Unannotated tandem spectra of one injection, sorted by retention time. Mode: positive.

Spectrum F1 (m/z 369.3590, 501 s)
Product m/z	RA
97.1083	308
107.0817	568
135.1164	1000
147.0699	445
169.0858	425
175.1479	617
205.2025	514
233.1026	425
248.2471	562
265.2686	555
320.1868	644
345.1709	610
355.0673	322
367.2407	343

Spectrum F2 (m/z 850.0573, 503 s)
Product m/z	RA
184.0773	1000
184.9633	212
215.1572	221
284.0029	263
305.9819	185
306.0319	180
323.9239	263
361.7672	173
431.9310	185
522.2496	255
548.5492	182
807.9947	604
833.5715	180
850.0538	185

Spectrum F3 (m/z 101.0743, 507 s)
Product m/z	RA
100.1132	242
101.0721	1000

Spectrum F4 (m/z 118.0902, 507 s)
Product m/z	RA
117.9770	273
118.0865	1000
118.1200	213

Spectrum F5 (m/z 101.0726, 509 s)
Product m/z	RA
100.0776	203
101.0729	1000

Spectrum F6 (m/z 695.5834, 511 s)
Product m/z	RA
184.0768	135
218.0796	194
280.2689	112
327.2323	206
328.2209	105
369.3479	130
411.2813	125
456.3422	117
497.2857	102
578.0167	139
600.5117	102
649.0489	105
692.5587	212
695.5809	1000

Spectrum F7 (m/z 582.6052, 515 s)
Product m/z	RA
81.0729	63
125.0877	50
148.0811	64
242.8543	46
281.2885	55
282.2790	1000
283.2839	126
284.2902	104
299.3049	464
300.3105	48
537.5358	635
538.5392	214
539.5336	103
558.0162	47

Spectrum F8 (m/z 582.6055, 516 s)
Product m/z	RA
80.9481	88
111.0073	115
129.0937	97
256.2690	135
281.2935	181
282.2811	839
283.2803	206
299.3097	449
300.3165	90
317.1653	82
537.5402	1000
538.5392	545
539.5298	101
566.1166	124

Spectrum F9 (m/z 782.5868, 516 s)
Product m/z	RA
100.0750	32
146.9846	106
184.0741	1000
185.0800	99
242.1149	38
251.1567	44
504.3645	38
578.5212	34
599.5048	63
720.5244	38
723.5054	106
724.4967	35
779.5770	36
780.5414	46

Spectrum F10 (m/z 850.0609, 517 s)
Product m/z	RA
184.0794	316
185.1317	286
259.2434	256
322.0320	256
339.0207	248
543.9791	218
549.4840	368
559.5416	243
560.5040	234
808.0009	1000
847.6103	311
847.6687	324
848.5413	305
850.0648	436

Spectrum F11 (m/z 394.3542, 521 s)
Product m/z	RA
101.0714	1000
151.0326	834
151.1553	792
307.1947	573
333.8280	479

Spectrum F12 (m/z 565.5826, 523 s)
Product m/z	RA
143.1075	342
149.0225	511
195.0642	614
206.8757	290
235.2181	403
281.2961	801
282.2768	978
299.3005	372
310.3103	1000
327.3479	329
369.1371	277
465.2287	338
563.2715	541
563.4012	359

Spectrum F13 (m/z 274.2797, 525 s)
Product m/z	RA
191.1463	889
215.0908	1000
218.0415	619
227.1541	603
233.0763	698
257.1552	714
268.9194	905

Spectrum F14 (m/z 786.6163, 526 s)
Product m/z	RA
101.0728	45
104.1073	37
125.0806	26
149.0627	34
161.1299	28
184.0753	1000
350.2159	40
367.3290	45
449.0122	31
473.2851	34
782.5731	28
783.5683	85
783.7610	27
784.5815	192

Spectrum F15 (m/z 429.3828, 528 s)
Product m/z	RA
165.0920	1000
177.0871	156
191.9008	206
192.1191	172
211.0361	163
233.1551	273
239.0829	161
251.1258	145
261.1803	181
323.1881	156
339.1731	147
354.2777	172
427.2427	161
427.2863	268

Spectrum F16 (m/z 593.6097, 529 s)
Product m/z	RA
299.0543	30
309.3287	229
310.3108	1000
311.3206	124
312.3141	32
327.3317	224
328.3483	68
419.2410	33
461.3932	31
463.3672	42
541.4540	28
591.2758	29
591.3873	31
591.4272	45

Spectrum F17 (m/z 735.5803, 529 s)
Product m/z	RA
139.1600	46
145.0576	41
184.0766	1000
207.2129	33
261.2620	36
313.2068	36
369.2439	37
369.3441	40
543.4701	54
731.6165	50
732.3253	31
732.5532	162
733.5293	65
733.5721	79

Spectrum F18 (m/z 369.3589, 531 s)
Product m/z	RA
131.0087	826
133.0997	845
137.0627	777
147.1103	796
161.1322	641
190.1680	612
203.1806	709
207.2121	544
218.2022	408
233.2244	612
257.2323	961
303.0754	690
313.1336	1000
316.9286	544

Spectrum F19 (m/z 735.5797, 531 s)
Product m/z	RA
90.9770	50
167.1763	66
184.0749	1000
185.0734	113
273.1824	67
369.3513	173
379.0277	52
398.1634	49
524.7709	49
577.5208	52
591.5256	49
673.5643	53
732.5500	262
733.5400	68

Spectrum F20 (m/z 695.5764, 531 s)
Product m/z	RA
147.1191	158
216.9226	144
220.2193	158
251.0377	175
291.1477	155
310.3074	166
328.2278	245
369.3438	241
383.3290	247
471.8266	254
637.5003	162
642.5312	171
671.8785	186
695.5668	1000

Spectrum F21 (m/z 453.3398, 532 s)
Product m/z	RA
84.0847	124
187.0363	1000
273.9660	405
281.2160	421
351.0899	454
351.1758	223
416.3847	124
449.9777	546
451.3760	306

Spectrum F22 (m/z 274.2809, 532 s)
Product m/z	RA
172.9543	725
173.9862	1000
174.0654	975
237.9816	750
256.1224	138

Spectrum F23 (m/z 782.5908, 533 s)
Product m/z	RA
137.1273	89
147.0381	121
184.0746	1000
185.0671	127
286.0039	83
295.2104	81
351.1787	81
369.3502	133
388.3430	132
447.1522	111
577.5089	131
597.4799	89
723.4926	130
780.5684	217

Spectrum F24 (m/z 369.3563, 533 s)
Product m/z	RA
80.9483	153
95.0855	166
119.0855	117
123.0713	156
124.0921	182
137.1318	195
161.1337	171
205.1893	124
241.9788	119
243.2041	133
247.2457	174
367.2093	130
367.3474	177
369.3533	1000

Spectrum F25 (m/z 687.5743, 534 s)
Product m/z	RA
111.1164	213
184.0735	213
229.0603	226
237.1891	208
314.3052	220
319.2238	390
355.0698	218
369.3438	564
370.3575	210
371.1026	372
599.9229	208
685.4330	374
685.6501	200
687.5673	1000

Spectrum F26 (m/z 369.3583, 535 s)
Product m/z	RA
95.0854	731
105.0730	1000
117.0914	333
149.1298	590
185.1288	416
199.7934	115
215.2209	154
235.1348	455
291.2715	385
310.1269	359
323.9028	416
327.1092	205
367.1493	436
367.2526	487

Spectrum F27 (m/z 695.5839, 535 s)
Product m/z	RA
173.1331	195
184.0777	134
184.8896	184
200.1435	151
211.0355	145
236.1784	189
327.2305	713
328.2348	203
369.3468	264
383.3213	205
419.2443	168
437.1951	153
693.5579	229
695.5825	1000

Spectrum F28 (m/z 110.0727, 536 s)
Product m/z	RA
98.0134	466
110.0732	1000

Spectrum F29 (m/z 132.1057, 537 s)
Product m/z	RA
86.0944	325
87.8064	70
92.4209	55
108.5213	138
114.2499	49
120.5265	67
132.1027	1000

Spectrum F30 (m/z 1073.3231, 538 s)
Product m/z	RA
225.0475	239
267.0012	269
285.0098	217
299.0568	272
300.0648	236
305.9759	222
355.0699	1000
356.0737	528
371.0992	846
373.0967	241
429.0922	701
431.0854	293
445.1166	380
1073.3212	306

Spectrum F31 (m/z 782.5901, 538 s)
Product m/z	RA
137.0926	151
146.9787	100
160.0862	132
184.0730	1000
282.2796	112
285.2653	97
371.1064	108
420.3259	98
577.4951	101
599.5027	132
600.5214	94
723.5085	98
725.5255	104
780.5679	111

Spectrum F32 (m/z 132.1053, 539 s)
Product m/z	RA
86.0964	725
87.0995	110
91.9612	130
132.1043	1000

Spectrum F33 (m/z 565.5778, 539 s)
Product m/z	RA
237.0756	139
281.2925	271
282.2804	1000
299.3106	324
310.3164	302
311.3144	456
355.2930	139
391.3611	105
395.1322	154
399.3227	192
419.1695	130
459.2384	152
547.5599	112
562.1541	145

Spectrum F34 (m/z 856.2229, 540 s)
Product m/z	RA
159.0580	678
223.0703	645
225.0537	1000
239.0927	550
297.0810	628
301.0623	833
305.9692	951
357.0692	717
358.0675	556
360.0659	578
430.0853	594
448.1212	639
673.5151	556
822.2070	589

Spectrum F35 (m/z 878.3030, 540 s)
Product m/z	RA
170.0950	771
265.1017	375
305.9833	590
308.1516	375
370.3535	493
371.0961	493
463.3165	583
529.4884	1000
557.4583	486
577.5180	458
734.5327	368
739.3201	410
861.5242	521
875.6384	507

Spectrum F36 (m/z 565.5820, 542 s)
Product m/z	RA
165.1673	166
195.0581	291
258.2404	211
265.9716	168
282.2516	195
282.2833	1000
283.2803	286
309.3364	270
310.3085	724
312.3235	166
325.3167	166
328.3414	217
399.0116	171
548.5779	184

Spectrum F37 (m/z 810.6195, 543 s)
Product m/z	RA
124.9979	31
184.0739	1000
185.0787	68
211.0451	27
264.2714	32
370.3489	28
399.2143	30
439.1868	31
506.3607	30
603.5314	28
625.5220	38
677.5135	27
755.5137	24
808.5818	196

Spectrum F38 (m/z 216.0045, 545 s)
Product m/z	RA
87.9814	1000

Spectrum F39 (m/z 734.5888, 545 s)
Product m/z	RA
80.9484	81
86.0960	96
123.0425	78
135.1199	91
184.0730	1000
185.0743	152
186.0814	78
321.1678	81
369.3384	96
369.3649	91
447.3383	85
515.9203	88
731.6096	174
732.4575	87

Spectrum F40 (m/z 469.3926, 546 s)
Product m/z	RA
132.1087	620
139.1052	530
194.0972	800
204.0479	1000
253.1067	950
283.2923	490
295.1554	440
339.1742	380
393.2095	520
427.1316	600
459.8403	640

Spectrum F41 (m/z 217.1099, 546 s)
Product m/z	RA
173.9929	283
217.1077	1000

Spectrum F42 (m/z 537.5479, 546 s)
Product m/z	RA
261.1820	85
262.2486	134
263.2558	81
281.2931	292
282.2784	1000
283.2851	244
299.3030	265
309.1622	81
321.2461	85
344.9727	80
447.7585	111
499.4084	110
519.3615	96
535.3611	102

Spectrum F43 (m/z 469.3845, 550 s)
Product m/z	RA
209.0775	969
237.1176	546
251.0863	546
282.1423	814
295.8913	1000
298.1546	845
340.9497	515
343.7768	227
466.9734	443
467.2499	525
467.3191	546

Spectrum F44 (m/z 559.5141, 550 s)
Product m/z	RA
123.0440	73
151.0165	98
162.9100	114
196.1043	101
204.1133	105
246.2260	64
282.0556	59
284.1131	65
305.1269	118
355.1711	83
409.0068	77
514.2325	84
557.4879	108
559.5146	1000

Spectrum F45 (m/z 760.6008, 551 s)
Product m/z	RA
125.0010	46
184.0738	1000
225.0334	40
281.1330	38
283.2620	42
295.1711	43
369.3595	73
576.4252	41
694.6144	43
704.5540	34
757.5777	39
757.6172	35
758.5555	41
758.6351	61

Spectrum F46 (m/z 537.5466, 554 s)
Product m/z	RA
140.0687	130
153.0528	77
202.9916	117
281.2931	128
282.2791	1000
299.3263	68
300.2956	86
317.1736	81
356.0637	99
369.1631	99
371.2492	74
409.2641	74
534.3111	122
537.5442	533

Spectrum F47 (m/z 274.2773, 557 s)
Product m/z	RA
107.9867	30
125.0754	36
170.0738	133
173.9841	120
190.1454	97
216.0028	118
257.9671	79
274.2734	1000

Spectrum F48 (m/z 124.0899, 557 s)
Product m/z	RA
107.0616	59
124.0892	1000

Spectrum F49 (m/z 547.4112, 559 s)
Product m/z	RA
165.1613	149
193.0135	457
207.0995	117
237.0739	157
281.2755	140
297.9189	117
299.1048	100
305.1365	1000
306.1454	143
309.3147	151
323.1500	259
354.1265	177
434.3609	155
475.4171	126

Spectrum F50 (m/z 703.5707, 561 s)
Product m/z	RA
121.0661	267
165.1567	203
223.0671	342
248.2576	230
281.0435	184
299.0679	184
319.2169	184
335.2244	417
339.3037	233
371.1824	190
700.6106	198
701.4379	198
701.5461	885
703.5674	1000

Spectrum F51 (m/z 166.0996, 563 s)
Product m/z	RA
120.0792	238
147.0827	51
149.0579	191
166.1029	1000

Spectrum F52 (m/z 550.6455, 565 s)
Product m/z	RA
194.0873	844
206.0815	716
281.1453	670
299.3592	1000
335.9115	468
352.1759	542
371.1016	762
401.3419	642
489.3181	652
510.1114	505
547.2657	679
548.3416	422
548.3759	496
548.4426	679

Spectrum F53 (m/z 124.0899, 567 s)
Product m/z	RA
105.9550	22
124.0882	1000

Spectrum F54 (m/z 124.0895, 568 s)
Product m/z	RA
91.5988	42
124.0876	1000

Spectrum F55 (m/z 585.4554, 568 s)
Product m/z	RA
164.1167	87
175.0165	107
197.0787	97
248.8564	120
261.1149	80
285.9413	83
457.3692	72
522.3721	98
529.3903	63
542.4542	58
549.4208	55
569.3686	75
583.4559	87
585.4484	1000

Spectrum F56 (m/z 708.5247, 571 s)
Product m/z	RA
383.1444	181
439.1954	195
440.2096	108
495.2717	685
496.2637	408
551.3228	273
552.3377	81
607.3866	316
608.3970	144
634.5988	85
663.4542	1000
663.5134	136
664.4672	318
665.4549	80

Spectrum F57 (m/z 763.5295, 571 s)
Product m/z	RA
98.0730	27
99.0531	32
101.0384	57
101.0729	1000
153.0551	30
184.0750	106
185.0772	30
365.0952	35
506.1212	38
571.4595	28
709.5435	28
759.6018	41
760.5699	126
761.5809	68

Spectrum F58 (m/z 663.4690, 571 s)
Product m/z	RA
216.1910	136
327.0755	363
328.0811	170
358.2215	126
369.3463	219
383.1281	200
439.2114	677
440.2143	229
495.2664	1000
496.2707	263
551.3294	752
552.3297	397
607.3940	570
608.3911	528

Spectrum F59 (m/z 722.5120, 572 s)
Product m/z	RA
327.0788	136
383.1324	123
439.2050	405
495.2652	563
496.2701	164
497.2733	99
551.3345	235
607.3907	168
607.4173	157
608.3948	144
663.4568	661
664.4625	334
685.4371	1000
722.5155	104

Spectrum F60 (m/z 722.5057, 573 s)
Product m/z	RA
383.1415	226
439.2095	272
440.2031	101
441.2054	47
495.2660	247
496.2694	210
497.2701	56
551.3263	274
552.3224	63
607.3902	319
608.3945	124
663.4552	777
664.4490	267
685.4373	1000

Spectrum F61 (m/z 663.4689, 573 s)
Product m/z	RA
251.0418	215
292.2027	96
327.0804	525
383.1412	339
384.1465	115
439.2021	448
440.2026	201
495.2705	1000
496.2712	167
551.3295	759
552.3308	152
607.3939	574
608.4018	375
609.4141	131

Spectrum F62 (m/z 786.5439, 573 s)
Product m/z	RA
101.0719	42
124.0884	1000
125.0872	252
125.1108	37
127.0898	37
184.0803	111
415.2044	38
575.5275	38
583.2238	37
608.3884	38
663.4641	118
665.4710	43
723.5521	33
783.5869	46

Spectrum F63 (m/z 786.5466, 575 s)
Product m/z	RA
122.0725	58
123.0924	49
124.0885	1000
125.0868	128
127.0849	56
184.0771	141
439.2118	79
495.2812	63
515.0087	44
551.3283	107
587.4059	40
663.4520	50
783.4796	42
784.5897	69

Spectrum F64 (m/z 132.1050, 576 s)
Product m/z	RA
86.0945	146
132.1030	1000

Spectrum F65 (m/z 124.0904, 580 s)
Product m/z	RA
107.0624	28
124.0875	1000

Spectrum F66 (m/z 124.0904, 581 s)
Product m/z	RA
96.0141	19
124.0889	1000

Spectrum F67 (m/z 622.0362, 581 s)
Product m/z	RA
190.9010	57
264.2662	85
312.3120	63
329.9479	70
371.2513	66
393.9709	56
411.9737	70
424.7299	56
539.9974	212
562.5358	88
582.9899	61
604.6130	121
619.3974	102
622.0325	1000

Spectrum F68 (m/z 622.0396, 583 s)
Product m/z	RA
88.1126	460
123.0501	374
183.9586	450
195.9707	404
264.2793	379
268.3026	338
331.9523	434
365.9369	384
413.9773	455
435.7339	439
477.9742	545
604.6138	1000
605.5941	490
619.4701	475

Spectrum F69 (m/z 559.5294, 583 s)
Product m/z	RA
139.1135	600
161.0152	1000
293.0986	512
391.2365	912
487.3252	475

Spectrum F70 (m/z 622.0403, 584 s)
Product m/z	RA
263.2530	213
264.2692	608
267.9429	253
435.9706	251
436.0008	277
455.2281	222
477.9931	285
539.9943	291
548.1075	262
579.0182	210
587.5822	248
604.6006	1000
605.6017	447
619.4914	308

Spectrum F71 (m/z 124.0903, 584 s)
Product m/z	RA
83.0615	23
124.0873	1000

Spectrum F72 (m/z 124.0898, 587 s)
Product m/z	RA
123.0930	101
123.9628	28
124.0367	20
124.0865	1000

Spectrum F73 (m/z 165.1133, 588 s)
Product m/z	RA
107.0639	122
149.0885	185
165.1108	1000

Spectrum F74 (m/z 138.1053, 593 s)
Product m/z	RA
80.9469	55
120.0459	200
138.1020	1000

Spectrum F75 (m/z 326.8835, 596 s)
Product m/z	RA
158.9690	1000
190.9018	578
195.9717	94
226.9597	484
233.1104	367
253.9622	438
279.1486	742
280.9967	617
283.1961	547
291.0811	469
299.1911	539
325.1655	859
325.2012	336

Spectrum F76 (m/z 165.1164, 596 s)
Product m/z	RA
83.1140	40
109.1066	153
120.0829	129
124.0828	185
125.0800	279
147.0845	167
148.0919	1000

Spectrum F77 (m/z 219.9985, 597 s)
Product m/z	RA
90.9619	160
90.9771	1000
173.9902	449
182.2275	46
192.0103	165

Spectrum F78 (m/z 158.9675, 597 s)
Product m/z	RA
90.9772	1000
91.9689	97

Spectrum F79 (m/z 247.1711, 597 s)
Product m/z	RA
124.0855	1000
125.0931	149
189.1111	156
206.1390	151
207.1398	144

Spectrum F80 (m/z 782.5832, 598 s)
Product m/z	RA
101.0698	82
184.0740	1000
229.1119	81
320.1503	74
404.0491	81
444.3228	83
577.5157	78
598.5071	73
599.5048	84
606.9263	95
725.6201	96
768.5347	222
780.5313	116
780.5797	88

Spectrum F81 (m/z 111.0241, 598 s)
Product m/z	RA
83.9988	253
87.0054	500
97.0117	349
97.9522	74
98.0032	208
98.9644	208
100.0137	564
100.1279	64
100.9570	375
101.9510	407
108.9510	160
109.0215	1000

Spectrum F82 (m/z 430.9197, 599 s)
Product m/z	RA
184.0800	500
191.0109	678
200.0271	500
219.0180	479
285.8795	466
289.9276	596
335.8052	555
357.1773	726
358.1710	1000
361.1647	685
363.1936	473
374.0935	479
409.7519	815
426.3074	541

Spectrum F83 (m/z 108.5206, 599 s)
Product m/z	RA
87.0060	471
88.0024	418
90.9480	76
98.0162	1000
100.9061	91

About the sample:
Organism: Homo sapiens
Acquired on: maXis
Preparation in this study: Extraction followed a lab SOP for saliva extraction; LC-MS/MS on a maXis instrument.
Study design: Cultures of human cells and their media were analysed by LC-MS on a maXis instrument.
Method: maXis
Material: cell culture
Data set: Human cell cultures
